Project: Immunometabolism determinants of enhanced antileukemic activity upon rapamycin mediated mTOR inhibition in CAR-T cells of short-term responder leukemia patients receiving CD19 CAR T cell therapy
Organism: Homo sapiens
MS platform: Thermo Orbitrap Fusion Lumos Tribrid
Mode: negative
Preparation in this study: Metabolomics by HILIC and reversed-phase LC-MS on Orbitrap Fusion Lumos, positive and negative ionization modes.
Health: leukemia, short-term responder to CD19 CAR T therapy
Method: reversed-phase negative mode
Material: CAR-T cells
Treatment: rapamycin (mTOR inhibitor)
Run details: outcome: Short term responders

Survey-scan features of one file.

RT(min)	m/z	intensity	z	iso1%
1.80	442.0138	5.3e5	1	12
1.80	177.0345	5.2e5	-	-
1.80	217.0269	5.0e5	1	8
1.80	435.0615	4.7e5	1	14
1.80	247.9565	4.4e5	2	18
1.80	443.0027	4.1e5	-	-
1.80	662.0433	4.1e5	1	37
1.80	543.9341	3.9e5	1	25
1.80	263.0324	3.6e5	-	-
1.80	692.9729	3.4e5	1	40
1.80	176.0282	2.8e5	-	-
1.80	640.0617	2.6e5	1	34
1.80	151.0552	2.4e5	-	-
1.80	132.0383	2.4e5	-	-
1.80	684.0248	2.2e5	1	25
1.80	412.0733	2.1e5	-	-
1.80	513.0044	2.1e5	1	26
1.80	563.9675	2.1e5	1	27
1.80	189.9805	2.1e5	1	16
1.80	265.9670	2.0e5	-	-
1.80	292.0132	2.0e5	-	-
1.80	196.0433	2.0e5	-	-
1.80	400.0191	1.9e5	-	-
1.80	439.9841	1.7e5	1	21
1.80	631.1138	1.6e5	-	-
1.80	278.9974	1.4e5	-	-
1.80	440.0148	1.2e5	-	-
1.80	187.9729	1.1e5	-	-
1.80	463.9955	1.0e5	-	-
1.80	481.4556	9.7e4	2	90
1.80	643.0699	9.6e4	-	-
1.80	525.9233	8.9e4	-	-
1.80	292.9757	8.9e4	-	-
1.80	322.9249	7.3e4	-	-
1.81	345.9335	6.3e5	1	8
1.81	291.9668	4.4e5	-	-
1.81	447.0171	4.3e5	1	14
1.81	518.9021	3.5e5	1	26
1.81	144.9902	2.7e5	-	-
1.81	594.8976	2.4e5	1	26
1.81	565.9158	1.8e5	1	23
1.81	714.9546	1.8e5	1	43
1.81	468.9990	1.7e5	-	-
1.81	429.0445	1.5e5	-	-
1.81	487.9256	1.4e5	-	-
1.81	494.9251	1.1e5	-	-
1.81	464.9844	9.7e4	-	-
1.81	337.9521	9.4e4	-	-
1.81	409.0544	9.0e4	-	-
1.81	695.9814	9.0e4	-	-
1.81	255.0007	8.6e4	-	-
1.81	151.9636	7.8e4	-	-
1.81	205.9823	7.4e4	-	-
1.82	165.9874	3.6e5	-	-
1.82	256.9722	3.4e5	-	-
1.82	103.9203	2.0e5	-	-
1.82	499.9287	1.8e5	-	-
1.82	204.9744	1.3e5	-	-
1.82	470.9667	1.1e5	1	44
1.82	111.0089	1.0e5	-	-
1.82	372.4385	1.0e5	2	58
1.82	281.9378	8.9e4	-	-
1.82	596.8461	8.7e4	-	-
1.82	306.4204	7.7e4	2	41
1.82	336.9386	7.7e4	-	-
1.82	195.0365	6.5e5	-	-
1.82	285.9302	4.0e5	-	-
1.82	487.9728	2.4e5	-	-
1.82	292.9559	2.0e5	-	-
1.82	295.9665	1.6e5	-	-
1.82	193.9831	1.1e5	-	-
1.82	284.9410	9.9e4	-	-
1.82	318.9523	8.7e4	-	-
1.82	248.9646	8.4e4	-	-
1.82	554.8787	7.7e4	-	-
1.82	133.9975	7.4e4	-	-
1.82	104.9282	7.2e4	-	-
1.83	393.8872	4.2e5	-	-
1.83	285.0144	2.3e5	-	-
1.83	271.9541	1.3e5	-	-
1.83	289.9370	9.8e4	-	-
1.83	401.8950	8.5e4	-	-
1.84	350.9047	1.4e5	-	-
1.84	387.8743	9.1e4	-	-
1.84	428.8559	8.3e4	-	-
1.86	151.0262	1.1e5	-	-
1.88	114.9893	5.8e5	-	-
1.88	506.8716	1.4e5	-	-
1.89	361.9495	6.9e5	1	9
1.89	112.9926	3.8e5	-	-
1.90	331.0198	1.7e5	-	-
1.91	213.9111	9.4e4	-	-
1.91	158.9911	7.5e4	-	-
1.92	303.9136	4.9e5	1	7
1.92	275.9185	3.2e5	-	-
1.92	180.9733	2.6e5	-	-
1.92	152.9781	1.9e5	-	-
1.92	154.9738	1.5e5	-	-
1.92	410.9352	1.4e5	-	-
1.92	266.9237	1.3e5	-	-
